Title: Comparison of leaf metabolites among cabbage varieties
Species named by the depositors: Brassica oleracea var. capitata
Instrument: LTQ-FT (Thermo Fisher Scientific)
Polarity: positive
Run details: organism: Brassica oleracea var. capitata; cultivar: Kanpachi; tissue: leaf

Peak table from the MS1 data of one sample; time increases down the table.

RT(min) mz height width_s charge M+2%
51.76 724.458 8.9e3 16 - -
51.76 628.173 7.6e3 112 - -
51.76 381.027 7.1e3 20 - -
51.79 818.414 1.4e4 41 2 -
51.79 1123.825 1.0e4 60 - -
51.79 609.229 6.5e3 11 - -
51.81 810.900 3.0e4 21 - -
51.81 780.527 2.0e4 14 - -
51.81 924.271 1.6e4 78 - -
51.81 1019.749 1.1e4 11 - -
51.84 610.260 1.9e4 36 - -
51.84 641.271 1.6e4 44 - -
51.84 797.598 1.6e4 33 - -
51.84 1101.615 1.4e4 28 - -
51.84 738.508 1.2e4 46 - -
51.84 657.265 1.2e4 49 - -
51.84 727.349 1.1e4 9 - -
51.84 223.535 7.8e3 11 - -
51.87 609.270 3.0e4 26 - -
51.87 801.549 1.5e4 17 - -
51.87 1107.707 1.3e4 23 - -
51.87 667.606 1.3e4 52 - -
51.87 1126.610 1.2e4 26 - -
51.87 1139.616 1.2e4 33 - -
51.87 796.553 8.5e3 15 - -
51.87 1083.625 7.3e3 20 - -
51.90 526.432 2.7e4 14 - -
51.90 811.920 2.2e4 63 - -
51.90 1016.498 2.2e4 76 - -
51.90 541.282 1.9e4 23 - -
51.90 377.046 1.3e4 9 - -
51.90 1286.172 1.3e4 43 - -
51.90 1141.579 1.2e4 14 - -
51.90 1140.698 9.5e3 36 - -
51.93 643.588 3.8e4 112 - -
51.93 617.513 1.3e4 25 - -
51.93 925.271 1.2e4 37 - -
51.96 309.998 3.6e4 19 - -
51.96 1123.534 3.5e4 42 - -
51.96 666.603 3.2e4 98 - -
51.96 376.021 3.2e4 13 - -
51.96 378.018 2.8e4 10 - -
51.96 609.238 1.6e4 27 - -
51.96 1124.798 1.1e4 19 - -
51.96 1083.659 1.0e4 12 - -
51.96 556.173 9.5e3 40 - -
51.99 1014.499 3.5e4 103 1 -
51.99 999.559 2.9e4 29 1 -
51.99 796.594 2.6e4 35 - -
51.99 381.026 8.1e3 13 - -
51.99 1000.289 6.3e3 11 - -
52.02 796.521 2.2e4 13 - -
52.02 644.592 1.9e4 45 - -
52.02 1035.428 1.5e4 30 - -
52.02 1139.695 1.3e4 34 - -
52.02 379.047 1.3e4 49 - -
52.02 1220.347 1.1e4 22 - -
52.02 391.274 1.0e4 22 - -
52.02 391.290 9.6e3 17 - -
52.02 724.462 6.9e3 15 - -
52.04 1017.498 1.2e4 7 - -
52.04 1102.637 9.7e3 24 - -
52.04 429.373 9.0e3 18 - -
52.04 1083.610 7.7e3 20 - -
52.04 235.187 6.1e3 12 - -
52.10 309.998 3.4e4 13 - -
52.10 1125.613 3.0e4 245 - -
52.10 1370.383 2.7e4 70 1 -
52.10 378.018 2.3e4 8 - -
52.10 958.637 2.1e4 27 - -
52.10 482.405 1.9e4 27 - -
52.10 777.233 1.2e4 32 - -
52.10 1141.586 6.1e3 17 - -
52.12 615.499 3.9e4 54 - -
52.12 810.437 1.2e4 29 - -
52.15 962.590 2.8e4 22 - -
52.15 811.403 2.1e4 12 - -
52.15 956.578 1.3e4 33 - -
52.15 1066.641 1.2e4 44 - -
52.15 359.755 1.2e4 14 - -
52.15 539.632 1.2e4 27 - -
52.15 612.289 1.0e4 46 - -
52.15 1373.381 9.8e3 17 - -
52.18 998.290 1.3e4 69 - -
52.18 1280.219 1.0e4 27 2 -
52.18 311.001 7.5e3 19 - -
52.18 1140.736 4.8e3 12 - -
52.21 616.502 2.3e4 24 - -
52.21 956.661 1.0e4 20 - -
52.21 235.187 5.3e3 10 - -
52.24 961.586 3.3e4 27 - -
52.24 555.175 1.3e4 25 - -
52.27 1385.398 1.4e4 9 - -
52.27 818.915 1.3e4 14 - -
52.27 1017.499 1.1e4 16 - -
52.27 1294.364 7.8e3 9 - -
52.29 378.018 1.8e4 14 - -
52.29 352.321 1.5e4 10 - -
52.29 397.383 1.3e4 15 - -
52.29 842.695 1.2e4 33 - -
52.29 1019.748 9.9e3 17 - -
52.29 1029.516 9.2e3 17 - -
52.29 1119.767 8.7e3 15 - -
52.29 842.715 6.1e3 16 - -
52.32 1368.383 2.4e4 19 - -
52.32 469.400 1.7e4 17 - -
52.32 443.334 7.6e3 7 - -
52.35 842.625 2.2e4 60 1 -
52.35 851.253 1.5e4 55 - -
52.35 438.379 1.0e4 14 - -
52.35 1101.769 8.9e3 9 - -
52.35 626.279 7.6e3 17 - -
52.35 1123.827 7.2e3 9 - -
52.38 865.658 2.0e4 33 - -
52.38 842.653 1.9e4 37 - -
52.38 1028.515 1.5e4 15 - -
52.38 926.267 1.1e4 14 - -
52.38 866.461 9.6e3 7 - -
52.41 864.655 2.1e4 37 - -
52.41 1450.948 1.4e4 24 - -
52.44 378.047 2.5e4 8 - -
52.44 1124.538 2.5e4 22 - -
52.44 1121.642 2.2e4 55 - -
52.47 783.467 2.3e4 6 - -
52.47 778.511 2.0e4 12 - -
52.47 1372.383 1.4e4 28 - -
52.47 1036.431 9.2e3 15 - -
52.49 1451.951 1.5e4 16 - -
52.49 630.191 1.1e4 30 - -
52.52 1495.777 2.2e4 102 - -
52.52 726.496 8.4e3 11 - -
52.52 379.047 7.3e3 17 - -
52.54 1231.749 1.4e4 31 - -
52.57 1443.409 1.6e4 17 - -
52.57 1101.631 9.2e3 16 - -
52.59 540.612 3.1e4 22 - -
52.59 309.998 2.7e4 20 - -
52.59 610.300 2.6e4 27 - -
52.59 703.213 2.3e4 20 - -
52.59 1127.692 1.7e4 26 - -
52.59 539.628 1.6e4 17 - -
52.59 794.537 1.2e4 32 1 -
52.62 795.582 3.9e4 32 - -
52.62 1385.826 2.0e4 23 - -
52.62 1383.401 1.7e4 44 1 -
52.62 1000.285 1.2e4 15 - -
52.62 1139.732 1.2e4 33 - -
52.62 810.457 5.7e3 22 - -
52.64 606.284 2.0e4 24 - -
52.64 1123.506 1.5e4 15 - -
52.64 377.047 1.3e4 17 - -
52.67 655.277 3.9e4 26 1 -
52.67 608.252 3.6e4 15 - -
52.67 639.282 2.2e4 21 - -
52.67 1107.676 2.0e4 27 - -
52.67 223.536 1.4e4 26 - -
52.69 495.114 4.2e4 28 - -
52.69 629.274 3.6e4 21 1 -
52.69 997.570 1.8e4 17 1 -
52.69 1332.647 1.7e4 23 - -
52.69 607.232 1.5e4 14 - -
52.69 1125.762 1.4e4 90 - -
52.72 235.165 3.6e4 27 - -
52.72 799.534 3.2e4 35 1 -
52.72 397.383 1.7e4 29 - -
52.72 645.248 1.5e4 20 - -
52.72 1140.578 1.4e4 88 - -
52.72 1271.856 1.2e4 9 - -
52.72 795.565 9.6e3 14 - -
52.77 607.241 3.0e4 18 1 -
52.77 727.336 1.7e4 18 - -
52.77 378.049 1.2e4 27 - -
52.77 376.051 1.1e4 39 - -
52.77 716.231 8.3e3 9 - -
52.77 376.017 6.7e3 14 - -
52.79 815.509 1.5e4 17 - -
52.79 607.337 1.4e4 24 - -
52.79 1213.489 1.2e4 9 - -
52.79 609.319 9.2e3 23 - -
52.82 1386.828 1.4e4 33 - -
52.82 1126.622 8.0e3 12 - -
52.82 377.025 7.9e3 11 - -
52.82 1125.541 7.8e3 15 - -
52.84 380.026 1.2e4 13 - -
52.87 607.325 1.8e4 13 - -
52.87 1017.497 1.6e4 21 - -
52.87 1382.399 1.2e4 15 - -
52.87 842.696 8.8e3 10 - -
52.89 1139.584 1.7e4 21 - -
52.89 378.018 1.6e4 38 - -
52.89 377.050 9.1e3 21 - -
52.89 1123.826 8.0e3 45 - -
52.92 770.578 2.2e4 36 - -
52.92 1101.612 7.7e3 33 - -
52.94 850.253 2.4e4 13 - -
52.94 1142.660 1.8e4 111 - -
52.97 381.035 4.3e4 50 - -
52.97 309.997 3.0e4 34 - -
52.97 376.021 1.8e4 24 - -
52.97 778.511 1.7e4 15 - -
